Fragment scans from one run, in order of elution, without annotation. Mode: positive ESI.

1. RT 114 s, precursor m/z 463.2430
119.051	9
129.103	26
136.076	100
137.080	7
181.095	6
215.139	15
239.150	9
240.136	12
257.160	5
299.137	12

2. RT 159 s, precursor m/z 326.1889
72.083	13
84.081	17
104.053	10
129.103	100
157.097	6
189.068	7
198.125	8
216.135	20
228.170	7
259.128	8

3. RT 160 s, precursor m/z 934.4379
282.145	28
429.199	35
500.237	36
599.299	28
670.304	34
688.318	41
746.357	63
747.362	29
787.386	45
934.435	100

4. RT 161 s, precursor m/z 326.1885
72.083	16
84.082	20
104.054	11
129.103	100
130.106	10
155.120	9
157.098	9
189.070	7
216.136	26
276.153	15

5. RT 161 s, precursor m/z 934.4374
429.200	27
500.236	32
599.271	26
670.305	26
688.315	38
746.357	63
747.357	24
769.372	26
787.384	38
934.435	100

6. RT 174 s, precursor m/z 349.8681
72.083	9
84.082	15
104.054	14
110.072	12
129.102	100
130.105	9
155.119	7
189.071	5
211.119	5
216.135	19

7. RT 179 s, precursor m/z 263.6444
70.067	9
93.048	9
110.072	100
120.082	13
162.101	11
165.007	12
207.123	25
211.119	37
228.149	17
235.118	19

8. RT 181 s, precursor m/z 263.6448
110.073	100
120.083	23
152.070	14
162.104	16
165.008	10
207.125	25
211.120	49
217.112	10
228.142	13
235.119	23

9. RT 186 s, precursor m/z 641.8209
173.129	20
217.118	76
235.117	18
266.123	18
269.108	32
314.171	100
315.170	18
363.177	17
380.172	38
397.165	31

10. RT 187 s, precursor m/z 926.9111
167.034	15
197.045	13
204.086	12
256.082	10
274.092	100
275.094	14
292.103	34
329.183	17
905.493	22
906.497	11

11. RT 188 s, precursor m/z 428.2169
110.072	45
150.077	100
217.118	25
266.125	24
269.107	60
302.145	27
324.654	19
380.167	19
380.670	20
397.166	25

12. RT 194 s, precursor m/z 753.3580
129.102	12
150.059	19
173.128	100
201.121	17
377.140	15
449.203	12
451.227	20
703.079	10
703.331	11
703.579	14

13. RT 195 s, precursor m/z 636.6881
86.097	42
133.061	79
157.133	100
171.112	22
185.127	27
199.106	22
246.143	27
444.241	28
583.807	37
584.311	25

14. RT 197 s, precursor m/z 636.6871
86.097	45
133.060	80
157.133	100
181.096	23
185.128	26
199.105	24
246.143	34
444.243	25
583.805	41
584.308	27

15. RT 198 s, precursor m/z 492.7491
130.049	100
147.076	86
157.096	74
185.091	44
199.106	26
227.101	54
324.153	41
340.184	18
411.184	34
437.235	21

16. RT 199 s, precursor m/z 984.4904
157.097	9
185.090	8
411.185	12
524.266	14
638.309	8
739.354	9
820.414	7
838.422	21
839.425	9
984.491	100

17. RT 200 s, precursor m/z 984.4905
157.095	8
185.090	9
411.185	12
437.234	7
524.267	16
739.355	9
820.410	7
838.425	21
839.424	9
984.490	100

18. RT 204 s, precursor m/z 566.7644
120.080	40
129.102	29
136.075	100
207.111	62
227.102	15
235.107	33
240.134	14
283.142	17
355.195	19
362.200	15

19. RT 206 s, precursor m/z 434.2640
129.101	46
130.049	26
147.075	64
169.133	16
216.132	33
244.126	100
297.189	21
315.199	22
353.214	16
428.283	18

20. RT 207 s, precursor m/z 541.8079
129.101	11
130.049	10
147.075	36
216.096	17
216.132	16
227.100	11
244.127	100
245.129	13
512.277	8
530.287	15

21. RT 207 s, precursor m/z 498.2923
129.101	30
130.049	18
147.075	60
227.101	14
244.126	100
245.130	13
326.180	14
425.244	11
426.232	12
443.256	12

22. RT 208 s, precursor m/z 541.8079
129.101	14
130.049	12
147.075	41
216.096	20
216.132	19
227.101	11
244.127	100
245.130	13
512.278	8
530.287	16

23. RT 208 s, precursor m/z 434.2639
129.101	50
130.049	27
147.076	61
169.133	17
216.132	34
244.126	100
256.163	17
297.188	19
315.200	24
369.247	16

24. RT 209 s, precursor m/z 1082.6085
216.134	5
244.127	22
440.244	11
530.287	9
643.371	22
644.381	5
839.488	21
840.507	7
983.524	5
1082.607	100

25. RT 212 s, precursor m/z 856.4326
284.120	48
369.209	17
397.204	48
398.207	11
496.271	25
497.273	9
610.313	12
643.323	100
644.327	38
856.435	27

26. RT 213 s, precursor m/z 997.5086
324.152	9
437.234	10
569.287	100
570.290	31
656.318	22
657.320	9
752.372	6
865.457	18
866.460	8
997.509	53

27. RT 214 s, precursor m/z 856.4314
173.127	14
284.121	58
369.208	14
397.203	50
398.205	11
496.272	28
610.313	12
643.323	100
644.324	40
856.429	26

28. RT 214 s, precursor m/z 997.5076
324.151	11
437.234	11
472.235	6
569.286	100
570.289	31
656.317	21
657.320	8
865.457	15
866.459	7
997.508	41

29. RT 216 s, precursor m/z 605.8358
70.066	12
143.116	31
171.111	15
183.147	100
184.150	10
211.142	49
312.188	35
365.192	13
520.784	41
521.285	30

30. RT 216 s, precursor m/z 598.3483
129.101	5
130.049	6
147.075	25
216.095	4
216.132	4
227.101	7
244.126	100
245.129	13
311.167	4
544.302	4

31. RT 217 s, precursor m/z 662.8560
158.091	68
183.147	34
186.085	100
211.142	22
226.116	17
268.126	15
285.152	62
312.187	22
520.784	31
521.285	16

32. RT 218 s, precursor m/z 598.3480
70.066	5
86.096	5
129.101	6
130.048	6
147.074	30
216.131	5
227.100	7
244.126	100
245.128	14
311.167	5

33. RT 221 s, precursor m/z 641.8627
70.066	4
130.048	5
147.075	23
173.126	15
201.121	8
216.094	5
216.132	4
227.100	7
244.126	100
245.129	13

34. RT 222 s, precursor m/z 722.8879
130.051	5
147.075	12
227.102	4
244.126	100
245.128	11
281.144	4
309.144	5
680.865	5
695.876	6
696.371	5

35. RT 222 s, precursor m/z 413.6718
86.097	31
110.070	100
132.100	28
136.074	21
143.116	27
179.090	17
207.085	29
290.157	20
342.151	29
377.188	17

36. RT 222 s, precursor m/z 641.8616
129.100	5
130.049	6
147.074	25
173.127	18
201.121	8
216.094	5
227.098	6
244.125	100
245.128	12
503.243	5

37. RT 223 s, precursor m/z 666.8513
86.096	33
130.048	72
147.075	100
157.131	29
185.162	78
213.156	62
217.115	81
246.141	24
324.149	56
437.234	32

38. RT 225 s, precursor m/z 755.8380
130.048	20
136.074	100
137.076	10
147.074	50
227.109	9
244.134	12
310.135	43
407.196	10
601.274	13
601.778	10

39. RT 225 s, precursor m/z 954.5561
297.152	1
300.186	1
327.208	2
414.238	1
482.287	1
541.322	1
605.340	2
718.332	1
841.475	1
954.556	100

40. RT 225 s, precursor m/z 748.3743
136.074	51
169.131	41
181.094	31
197.125	48
231.167	21
292.125	58
328.218	100
421.164	34
457.258	21
748.374	20

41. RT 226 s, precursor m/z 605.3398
86.096	19
159.110	100
173.126	47
187.105	90
201.120	51
219.130	15
300.185	34
369.207	43
387.217	29
482.290	14

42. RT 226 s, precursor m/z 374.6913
86.096	9
110.069	11
119.047	9
120.079	8
132.102	9
136.074	100
137.077	9
181.094	35
227.099	11
292.124	18

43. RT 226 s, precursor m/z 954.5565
204.080	3
243.110	3
244.127	3
245.114	3
327.205	2
460.187	2
623.242	2
693.852	4
954.555	100

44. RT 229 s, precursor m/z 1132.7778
126.054	10
144.064	9
148.059	9
167.032	12
186.074	23
204.084	39
274.088	100
275.091	14
292.098	40
495.173	11

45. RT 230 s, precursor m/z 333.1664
103.054	12
110.070	100
120.080	50
138.063	12
207.120	38
211.116	52
217.105	14
228.142	34
235.115	33
286.160	19

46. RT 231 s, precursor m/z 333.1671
110.071	100
120.079	55
166.058	14
207.120	41
211.116	54
217.105	12
228.142	34
235.116	31
249.119	13
286.161	22

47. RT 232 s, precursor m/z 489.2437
120.080	58
166.085	64
183.148	23
255.108	19
272.134	100
315.175	50
375.180	43
386.144	19
403.173	98
404.179	26

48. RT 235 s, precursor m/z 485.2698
86.099	18
130.052	16
148.062	35
155.084	48
228.136	63
256.131	19
284.126	100
285.129	17
369.215	17
397.213	27

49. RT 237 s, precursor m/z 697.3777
175.120	16
201.125	51
229.119	18
491.789	23
534.334	25
534.835	18
648.389	100
648.891	88
649.392	30
697.378	70

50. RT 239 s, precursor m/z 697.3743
86.097	24
175.117	22
201.123	46
229.117	29
387.273	20
491.784	20
648.387	100
648.889	82
649.390	27
697.375	59

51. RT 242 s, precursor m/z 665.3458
120.081	53
129.103	29
136.076	24
187.108	30
233.128	100
233.164	43
261.123	73
405.213	20
424.185	37
495.224	25

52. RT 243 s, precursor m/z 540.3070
129.102	14
155.118	19
183.149	15
200.139	70
211.143	14
215.139	100
216.143	15
308.195	15
409.243	15
537.300	18

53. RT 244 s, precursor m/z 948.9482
129.102	83
187.108	73
261.124	62
351.129	78
468.184	86
498.194	89
581.269	83
611.280	69
840.405	100
840.906	72

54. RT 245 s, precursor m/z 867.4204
129.102	100
187.107	83
261.122	68
321.118	56
351.128	62
369.138	52
424.185	57
498.196	52
840.404	53
840.905	59

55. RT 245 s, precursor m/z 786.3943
132.077	26
187.107	19
226.081	23
233.127	20
243.108	100
261.122	30
390.175	79
391.179	19
424.185	23
623.316	18

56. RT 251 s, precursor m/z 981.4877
226.121	17
326.207	100
327.213	20
340.158	28
453.245	38
635.349	21
653.359	54
654.364	17
978.560	22
979.569	18

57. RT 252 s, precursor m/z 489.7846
173.130	58
198.124	27
226.118	70
229.155	100
230.158	24
243.106	17
326.207	52
340.161	80
341.165	20
453.244	30

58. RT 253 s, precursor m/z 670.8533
136.077	21
173.129	68
201.124	100
217.134	20
270.120	33
300.192	50
337.223	13
502.276	14
634.331	73
635.333	25

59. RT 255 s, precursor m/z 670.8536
136.076	31
173.129	85
201.124	100
217.132	24
245.130	15
270.120	29
300.192	39
337.224	22
634.331	63
635.333	24

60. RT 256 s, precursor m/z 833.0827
120.082	11
126.054	8
147.078	9
244.130	52
245.131	14
296.163	9
341.182	100
342.182	13
395.234	9
526.268	15

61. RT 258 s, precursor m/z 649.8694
101.073	15
136.077	100
183.151	10
231.172	18
235.146	20
263.141	11
314.674	10
339.205	30
483.263	12
531.283	12

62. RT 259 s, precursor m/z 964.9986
244.131	100
245.134	16
279.136	15
309.146	17
327.157	16
378.205	22
408.215	33
955.494	18
955.998	21
956.498	15

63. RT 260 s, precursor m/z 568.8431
101.072	19
129.104	21
136.077	100
183.151	32
211.146	27
339.205	61
387.242	18
405.253	59
502.272	17
502.304	23

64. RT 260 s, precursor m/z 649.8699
101.073	17
136.077	100
211.145	13
231.172	20
235.146	22
263.141	12
339.204	28
483.263	11
513.273	12
531.286	15

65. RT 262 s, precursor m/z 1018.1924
129.104	7
187.109	8
323.174	9
509.272	7
640.369	100
641.372	33
642.374	6
787.435	16
788.435	7
886.449	10

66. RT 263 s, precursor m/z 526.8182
155.083	54
183.151	84
342.206	88
342.707	44
390.732	61
391.232	50
404.729	100
405.231	53
410.254	61
467.276	45

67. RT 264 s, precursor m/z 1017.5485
323.172	10
509.273	6
543.313	9
640.368	100
641.372	36
642.375	5
787.436	17
788.440	8
886.453	9
1017.547	42

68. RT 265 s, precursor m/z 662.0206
120.082	33
129.104	57
136.076	41
157.135	27
187.109	41
233.130	100
261.125	84
424.189	49
495.225	27
623.320	29

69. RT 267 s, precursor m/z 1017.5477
323.171	9
543.321	7
640.368	100
641.371	33
642.372	7
787.379	8
787.436	17
788.439	9
886.456	11
1017.548	41

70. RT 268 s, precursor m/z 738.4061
217.134	39
226.157	40
231.172	40
263.140	100
395.208	41
500.276	43
515.279	32
615.360	36
630.363	33
630.865	39

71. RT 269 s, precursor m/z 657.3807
183.151	51
211.146	52
231.172	100
395.209	86
410.214	52
419.219	75
443.735	51
458.740	49
500.278	64
515.284	52

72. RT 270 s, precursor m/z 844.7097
86.099	19
120.082	100
121.084	14
226.121	22
233.166	14
245.189	66
261.162	14
339.211	18
354.216	19
751.399	16

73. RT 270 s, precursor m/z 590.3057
190.125	23
216.124	11
234.136	10
323.174	11
392.195	13
537.810	28
538.314	18
587.345	100
587.846	76
588.347	41

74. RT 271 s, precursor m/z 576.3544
86.098	26
155.083	25
183.151	33
231.172	35
342.206	41
390.733	57
391.234	29
404.730	100
405.231	54
410.254	25

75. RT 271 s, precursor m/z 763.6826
120.082	100
129.104	33
216.100	33
226.121	35
245.188	38
530.299	38
632.377	34
643.382	40
682.415	32
751.080	32

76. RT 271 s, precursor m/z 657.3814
86.098	50
183.151	46
231.172	100
395.210	61
395.710	47
410.216	52
419.219	88
419.724	50
458.741	40
524.287	42

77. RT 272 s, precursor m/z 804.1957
86.100	21
120.082	100
129.103	27
226.119	27
233.131	36
245.188	47
261.127	21
354.214	23
425.251	18
524.322	20

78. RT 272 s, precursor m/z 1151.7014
410.257	2
411.249	1
467.280	1
682.392	1
694.361	1
1052.605	1
1134.685	1
1138.599	1
1147.603	1
1151.701	100

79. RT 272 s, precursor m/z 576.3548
86.098	33
155.083	31
183.151	41
231.172	38
342.206	42
390.733	59
391.234	30
404.730	100
405.231	55
447.276	24

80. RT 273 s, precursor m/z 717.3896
86.099	21
101.072	17
120.082	100
181.098	24
233.131	45
233.166	19
245.189	44
261.126	27
674.835	19
675.339	20

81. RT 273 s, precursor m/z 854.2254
86.099	22
120.082	100
132.102	12
226.121	22
233.166	14
245.188	51
354.215	28
425.255	16
524.322	18
835.979	14

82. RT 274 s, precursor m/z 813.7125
120.082	100
173.131	45
201.125	26
226.120	33
245.188	44
354.216	39
730.414	27
732.437	36
781.972	32
782.475	32

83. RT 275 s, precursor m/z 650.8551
120.082	18
173.130	31
183.151	20
201.125	48
229.156	65
230.116	100
300.196	33
337.226	32
365.221	25
451.186	15

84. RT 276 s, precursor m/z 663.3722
84.083	26
86.099	34
120.083	100
129.104	39
183.151	35
233.130	26
245.188	38
299.211	66
593.811	41
594.313	36

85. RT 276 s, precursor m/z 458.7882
70.068	14
110.073	62
200.142	13
223.157	17
229.157	81
233.143	20
251.152	22
347.186	34
365.196	100
366.200	20

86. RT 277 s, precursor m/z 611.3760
86.099	36
183.151	34
231.173	43
377.227	55
377.729	30
391.225	100
391.726	55
439.750	68
496.292	36
537.320	31

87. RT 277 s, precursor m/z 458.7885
70.068	10
110.073	62
223.158	19
229.157	59
233.141	18
251.154	21
261.138	12
347.185	34
365.196	100
366.200	19

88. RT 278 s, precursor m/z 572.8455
70.068	9
110.073	13
201.125	10
229.123	11
229.157	100
230.160	15
251.153	8
343.166	26
365.194	11
565.314	21

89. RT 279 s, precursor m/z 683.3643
86.099	22
101.073	25
120.083	100
245.188	44
347.176	18
434.207	18
443.214	29
478.733	24
487.740	27
565.235	20

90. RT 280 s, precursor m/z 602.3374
86.099	22
101.073	19
120.083	100
245.189	28
293.166	30
371.194	45
371.695	20
403.180	62
406.712	32
585.323	27

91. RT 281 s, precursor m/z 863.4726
147.078	14
201.126	10
244.132	100
245.135	16
299.137	5
300.195	12
337.228	7
365.222	8
609.347	5
655.347	6

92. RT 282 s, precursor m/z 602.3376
86.099	40
120.083	100
130.052	50
147.078	75
183.151	31
211.147	34
234.127	34
260.163	42
371.194	46
403.180	65

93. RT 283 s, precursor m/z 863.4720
130.051	8
147.078	14
201.127	12
244.132	100
245.134	16
251.153	11
300.195	12
314.175	18
364.236	10
365.223	8

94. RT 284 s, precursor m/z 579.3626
110.074	28
130.052	48
147.079	66
183.152	23
211.147	22
260.163	34
347.187	28
365.197	100
366.200	21
478.282	58

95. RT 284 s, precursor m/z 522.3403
130.052	61
147.079	65
166.063	25
183.151	40
211.147	56
234.127	27
251.153	100
260.162	25
364.238	77
376.203	30

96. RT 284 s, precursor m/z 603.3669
130.052	45
147.079	100
183.152	21
211.145	30
234.126	26
260.163	30
341.163	17
359.175	22
472.265	25
601.341	21

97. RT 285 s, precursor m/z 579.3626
110.073	34
130.051	45
147.078	69
183.152	24
211.147	23
260.163	29
347.187	23
365.198	100
366.200	22
478.283	49

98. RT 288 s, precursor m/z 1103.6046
400.155	27
441.313	32
499.189	33
529.200	56
980.051	34
980.557	34
995.059	100
995.560	93
996.061	61
996.561	30

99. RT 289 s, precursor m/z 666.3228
131.088	60
139.042	88
145.104	51
157.104	92
159.119	62
173.136	47
183.120	66
243.142	100
467.214	58
485.226	76

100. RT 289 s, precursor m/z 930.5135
143.121	53
233.133	77
261.129	58
613.816	64
649.333	100
649.834	79
722.864	52
734.385	71
844.957	53
845.461	56

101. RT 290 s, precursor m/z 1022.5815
370.147	39
400.158	50
441.316	47
499.191	67
529.203	85
980.560	40
995.063	94
995.566	100
996.066	68
1022.582	39

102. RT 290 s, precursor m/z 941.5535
136.079	37
181.101	20
292.135	67
421.180	52
441.316	23
730.391	17
730.966	18
825.969	16
826.470	15
941.554	100

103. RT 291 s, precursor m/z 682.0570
86.099	63
183.152	39
231.175	100
259.112	40
280.123	42
307.135	38
370.148	57
400.158	51
499.193	51
529.202	56

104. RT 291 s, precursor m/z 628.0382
86.099	24
136.079	100
169.137	25
181.101	55
183.153	13
197.132	17
231.174	30
275.108	16
292.135	74
421.180	37

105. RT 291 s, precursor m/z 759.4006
70.068	10
166.090	12
199.112	35
227.107	100
228.110	12
265.159	24
298.184	11
326.177	44
491.259	46
492.262	11

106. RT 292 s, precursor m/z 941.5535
136.079	56
181.101	35
231.175	17
292.135	88
421.180	69
441.316	27
730.391	21
730.966	20
731.468	17
941.553	100

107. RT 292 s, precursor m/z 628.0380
86.099	30
136.079	100
169.136	27
181.101	53
183.152	15
197.132	18
231.174	28
275.108	16
292.135	68
421.180	35

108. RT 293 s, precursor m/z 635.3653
70.070	8
136.079	100
137.082	11
147.048	7
169.137	18
181.101	36
231.174	12
275.108	8
292.135	38
421.180	10

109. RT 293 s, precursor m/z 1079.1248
357.186	61
367.172	47
385.183	59
441.315	75
513.243	56
612.278	67
642.288	97
1051.608	77
1052.109	100
1052.609	66

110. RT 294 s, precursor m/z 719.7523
86.099	59
230.143	62
231.175	100
327.177	52
355.171	43
357.188	76
367.172	53
385.183	64
513.243	42
642.288	62

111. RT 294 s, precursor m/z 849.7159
110.074	10
120.084	12
147.080	11
244.134	52
245.136	9
341.188	100
342.192	21
365.200	42
395.235	10
478.285	21

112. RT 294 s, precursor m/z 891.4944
120.084	12
227.108	18
244.134	38
245.120	14
326.178	16
341.188	100
342.190	27
475.232	20
583.335	25
725.431	23

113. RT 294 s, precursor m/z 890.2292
227.107	19
244.135	45
245.121	20
296.203	16
326.179	18
341.188	100
342.190	27
475.231	24
583.335	38
725.435	23

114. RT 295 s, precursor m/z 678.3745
120.083	19
166.090	21
199.112	45
227.107	100
265.159	21
326.177	30
491.260	27
550.325	18
621.361	67
622.364	30

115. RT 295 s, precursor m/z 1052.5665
227.107	30
326.178	36
471.234	19
491.260	100
492.263	29
570.305	18
735.385	81
736.389	39
806.425	21
1052.566	57

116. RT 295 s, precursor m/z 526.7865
120.084	100
166.090	27
169.101	16
199.111	16
217.138	40
219.153	36
227.107	51
245.133	34
247.149	26
471.233	14

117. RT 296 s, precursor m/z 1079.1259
367.175	37
385.186	35
441.316	36
513.244	33
612.282	40
642.293	47
643.291	33
1052.111	57
1052.604	36
1075.550	100

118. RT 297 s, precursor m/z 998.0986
136.079	24
249.165	36
258.114	51
277.160	27
292.135	21
314.178	22
405.222	70
441.317	30
534.267	67
998.098	100

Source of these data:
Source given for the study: food metagenome
Acquired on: maXis
Run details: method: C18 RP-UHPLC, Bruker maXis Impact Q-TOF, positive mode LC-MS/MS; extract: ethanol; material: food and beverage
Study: Global Foodomics dataset 3500
